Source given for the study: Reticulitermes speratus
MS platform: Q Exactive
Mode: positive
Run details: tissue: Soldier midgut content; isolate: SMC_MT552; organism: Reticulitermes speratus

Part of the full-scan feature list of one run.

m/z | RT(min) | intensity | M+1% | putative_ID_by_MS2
354.337 | 17.69 | 8.9e5 | 27 | C22H44NO2+
336.326 | 17.69 | 3.7e5 | 24 |
376.319 | 17.69 | 1.8e5 | 20 |
677.459 | 17.71 | 3.7e5 | - |
282.279 | 17.94 | 6.5e6 | 20 |
563.551 | 17.94 | 4.1e5 | 47 |
299.306 | 17.94 | 1.4e5 | - |
634.408 | 18.23 | 4.0e5 | 41 | C32H61NO9P+
256.227 | 19.40 | 3.1e5 | 16 |
271.227 | 19.64 | 9.1e5 | 18 |
242.212 | 19.64 | 2.8e5 | 13 |
227.212 | 19.64 | 2.0e5 | 17 | C13H27N2O+
228.196 | 19.67 | 1.1e7 | 15 | C13H26NO2+
424.282 | 19.67 | 4.7e6 | 23 |
408.308 | 19.67 | 3.4e6 | 25 |
431.384 | 19.67 | 2.1e6 | 30 |
244.191 | 19.67 | 9.7e5 | 13 |
226.180 | 19.67 | 7.1e5 | 15 |
771.647 | 19.67 | 4.2e5 | 52 |
386.327 | 19.67 | 4.0e5 | 20 |
270.243 | 19.67 | 3.4e5 | 16 | C16H32NO2+
250.178 | 19.67 | 3.1e5 | 12 |
243.195 | 19.67 | 2.7e5 | 14 | C14H27O3+
368.316 | 19.67 | 2.5e5 | 24 | C22H42NO3+
417.369 | 19.67 | 2.0e5 | - |
793.628 | 19.67 | 1.5e5 | 31 |
269.211 | 19.67 | 1.4e5 | - |
384.347 | 20.13 | 3.1e5 | - | C23H46NO3+
338.342 | 20.13 | 2.2e5 | - |
534.356 | 20.42 | 2.6e5 | 39 | LPE 22:2, C27H52NO7P [M+H]+
256.227 | 20.46 | 2.9e5 | 16 |
373.288 | 20.54 | 3.3e5 | 26 |
334.310 | 20.67 | 2.7e5 | 25 | C22H40NO+
403.353 | 20.76 | 1.6e5 | - |
228.196 | 20.79 | 7.5e6 | 15 | C13H26NO2+
244.191 | 20.79 | 4.0e6 | 14 | C13H26NO3+
424.282 | 20.79 | 4.0e6 | 25 |
408.308 | 20.79 | 2.6e6 | 23 |
431.384 | 20.79 | 2.2e6 | 26 |
226.180 | 20.79 | 7.4e5 | 13 |
386.327 | 20.79 | 6.3e5 | 20 |
271.227 | 20.79 | 6.1e5 | 20 | C16H31O3+
771.646 | 20.79 | 4.1e5 | 43 |
250.178 | 20.79 | 2.9e5 | - |
270.243 | 20.79 | 2.8e5 | 24 | C16H32NO2+
259.190 | 20.79 | 2.3e5 | 28 |
243.195 | 20.79 | 1.9e5 | - | C14H27O3+
793.629 | 20.79 | 1.7e5 | - |
417.369 | 20.79 | 1.7e5 | 36 |
269.211 | 20.79 | 1.6e5 | - | C16H29O3+
678.471 | 20.82 | 4.0e5 | 41 | C35H69NO9P+
562.351 | 21.17 | 2.5e6 | 32 | C28H53NO8P+
584.333 | 21.17 | 4.3e5 | 36 |
600.307 | 21.17 | 1.7e5 | 34 |
628.195 | 21.28 | 1.4e5 | 55 |
636.424 | 21.35 | 2.0e5 | 39 | C32H63NO9P+
471.301 | 21.43 | 1.6e5 | 27 |
490.332 | 21.43 | 1.5e5 | 19 |
447.326 | 21.46 | 1.4e5 | 22 |
284.295 | 21.53 | 4.0e5 | 19 |
550.351 | 22.00 | 2.4e5 | 28 | C27H53NO8P+
310.310 | 22.10 | 1.2e6 | 21 |
456.290 | 22.15 | 1.7e5 | 31 |
930.427 | 22.32 | 5.8e5 | 58 |
902.396 | 22.36 | 1.0e7 | 61 |
885.368 | 22.36 | 3.4e6 | 54 |
923.325 | 22.36 | 2.0e6 | 63 |
907.351 | 22.36 | 1.6e6 | 57 |
902.898 | 22.36 | 2.0e5 | - |
436.342 | 22.75 | 2.1e5 | 32 |
429.240 | 22.78 | 8.4e5 | 30 |
413.266 | 22.78 | 6.7e5 | 29 |
391.284 | 22.81 | 4.6e6 | 27 |
336.326 | 23.16 | 2.3e6 | 24 | C22H41NO [M+H]+
256.227 | 23.25 | 2.5e5 | 13 |
371.316 | 23.31 | 1.9e5 | 27 |
379.014 | 23.98 | 7.8e5 | 13 |
573.900 | 23.98 | 4.5e5 | - |
243.019 | 23.98 | 1.9e5 | - |
393.066 | 23.98 | 1.6e5 | - |
362.991 | 23.98 | 1.5e5 | - |
256.227 | 24.31 | 2.5e5 | 15 |
702.214 | 24.42 | 1.4e5 | - |
491.457 | 24.59 | 5.5e5 | 34 | C31H59N2O2+
573.901 | 24.80 | 1.5e5 | - |
638.338 | 25.06 | 3.1e5 | 36 |
710.455 | 25.47 | 2.2e5 | 47 |
488.395 | 25.65 | 1.9e6 | 31 |
509.324 | 25.65 | 4.1e5 | 33 |
493.350 | 25.65 | 2.7e5 | 31 |
327.253 | 25.65 | 1.6e5 | 23 |
518.363 | 25.67 | 1.6e5 | 33 |
419.316 | 25.70 | 8.6e5 | 30 |
499.332 | 25.70 | 2.2e5 | 26 |
475.358 | 25.70 | 1.4e5 | 39 |
491.457 | 25.86 | 3.0e5 | 30 |
675.677 | 25.89 | 1.3e7 | 46 |
355.368 | 25.89 | 2.4e6 | 25 |
338.321 | 25.89 | 5.4e5 | - |
422.294 | 25.89 | 4.2e5 | 29 |
